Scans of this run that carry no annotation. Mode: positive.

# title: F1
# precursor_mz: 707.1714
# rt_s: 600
               mass RelativeIntensity %
           707.1675                 100
           200.9542                   4

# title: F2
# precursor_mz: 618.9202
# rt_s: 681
               mass RelativeIntensity %
           540.0076                 100
           558.0101                  34
           475.9926                  29
           477.9905                  28
           393.9733                  23
           295.8966                  20
           237.9782                  14
           413.9777                  14
           331.9533                  14
           415.9767                  13
           615.5803                  12
           317.8889                  10
           351.9555                  10
           368.9558                  10
           195.9678                  10
           216.9218                  10
           352.9469                   9

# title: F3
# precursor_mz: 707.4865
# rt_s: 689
               mass RelativeIntensity %
           639.4973                 100
           640.4989                  62
           641.5012                  10
           317.8835                   6

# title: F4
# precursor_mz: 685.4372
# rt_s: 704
               mass RelativeIntensity %
           685.4373                 100
           317.8758                   1

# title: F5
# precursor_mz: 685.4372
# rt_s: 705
               mass RelativeIntensity %
           685.4368                 100
           317.8789                   1

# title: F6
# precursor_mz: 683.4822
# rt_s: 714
               mass RelativeIntensity %
           615.4963                 100
           616.4984                  30
           617.5051                   8
           317.8848                   7
           615.5765                   6
           368.9555                   5
           295.8930                   4
           263.9588                   4

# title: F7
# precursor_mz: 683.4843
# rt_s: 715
               mass RelativeIntensity %
           615.4953                 100
           616.4996                  38
           617.5016                   6

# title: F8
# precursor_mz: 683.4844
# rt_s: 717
               mass RelativeIntensity %
           615.4975                 100
           616.5009                  39
           617.5021                   7

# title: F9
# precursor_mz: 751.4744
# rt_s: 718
               mass RelativeIntensity %
           615.4964                 100
           616.5007                  60
           559.5168                  11
           615.5785                   9
           617.4948                   9
           616.5931                   5
           709.3898                   5
           317.8751                   5

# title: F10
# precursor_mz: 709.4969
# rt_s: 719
               mass RelativeIntensity %
           641.5107                 100
           642.5146                  40
           706.1321                  27
           705.8014                  15
           706.4645                  14
           559.5207                  12
           643.5202                   7
            90.9774                   6
           317.8790                   4

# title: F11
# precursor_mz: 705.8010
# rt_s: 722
               mass RelativeIntensity %
           705.7994                 100
           641.5098                  13
           317.8805                  13
           226.9537                   9
           368.9437                   9
           690.1237                   8
           393.9281                   6
           195.9717                   5
           559.5151                   5
           690.4617                   5

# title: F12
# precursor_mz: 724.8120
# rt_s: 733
               mass RelativeIntensity %
           724.8101                 100
           685.4360                  23
           295.8976                  14
           686.4419                  11
           216.9183                   9

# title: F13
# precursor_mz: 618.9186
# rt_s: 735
               mass RelativeIntensity %
           615.5759                 100
           540.0056                  80
           616.5799                  69
           477.9928                  37
           455.9899                  25
           558.0089                  24
           475.9927                  20
           415.9726                  18
           237.9790                  16
           331.9525                  16
           457.9977                  12

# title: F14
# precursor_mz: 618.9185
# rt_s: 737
               mass RelativeIntensity %
           615.5778                 100
           616.5892                  84
           540.0101                  71
           477.9919                  30
           558.0235                  29
           475.9972                  24
           393.9691                  18
           415.9711                  14
           368.9525                  13
           331.9517                  13

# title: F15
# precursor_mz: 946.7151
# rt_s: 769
               mass RelativeIntensity %
           877.7253                 100
           878.7261                  57
           879.7336                  23
           880.7462                  14
           945.1465                   7
           621.4936                   7
           599.5014                   6
           881.7389                   5

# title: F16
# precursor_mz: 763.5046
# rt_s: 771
               mass RelativeIntensity %
           763.5059                 100
           748.5047                  12
           761.6024                  10
           317.8825                   9
           749.1732                   9

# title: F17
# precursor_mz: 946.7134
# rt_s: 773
               mass RelativeIntensity %
           877.7286                 100
           878.7275                  57
           879.7350                  27
           597.4799                   5
           880.7499                   5
           599.5073                   5
           880.7181                   5

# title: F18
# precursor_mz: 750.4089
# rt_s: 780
               mass RelativeIntensity %
           709.3813                 100
           711.3814                  45
           710.3858                  40
           712.3812                  10
           295.8939                   6

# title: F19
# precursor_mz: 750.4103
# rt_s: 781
               mass RelativeIntensity %
           709.3806                 100
           710.3871                  49
           711.3806                  43
           712.3832                  16
           317.8815                   5

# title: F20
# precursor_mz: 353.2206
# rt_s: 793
               mass RelativeIntensity %
           230.1404                 100
           148.0869                  54
           231.1425                  16
           124.0860                   9
           254.1375                   5

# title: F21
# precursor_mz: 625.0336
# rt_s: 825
               mass RelativeIntensity %
           622.0290                 100
           623.0322                  18
           540.0052                  12
           477.9896                   5
           558.0168                   4

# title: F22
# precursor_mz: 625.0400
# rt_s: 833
               mass RelativeIntensity %
           622.0289                 100
           623.0312                  19
           540.0054                  13
           477.9894                   5
           558.0154                   5

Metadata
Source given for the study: food metagenome
Instrument: maXis
Preparation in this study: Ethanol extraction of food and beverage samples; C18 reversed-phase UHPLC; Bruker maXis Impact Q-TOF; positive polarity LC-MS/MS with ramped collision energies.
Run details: extract: ethanol; method: C18 RP-UHPLC, Bruker maXis Impact Q-TOF, positive mode LC-MS/MS; material: food and beverage
Title: Global Foodomics dataset 3500
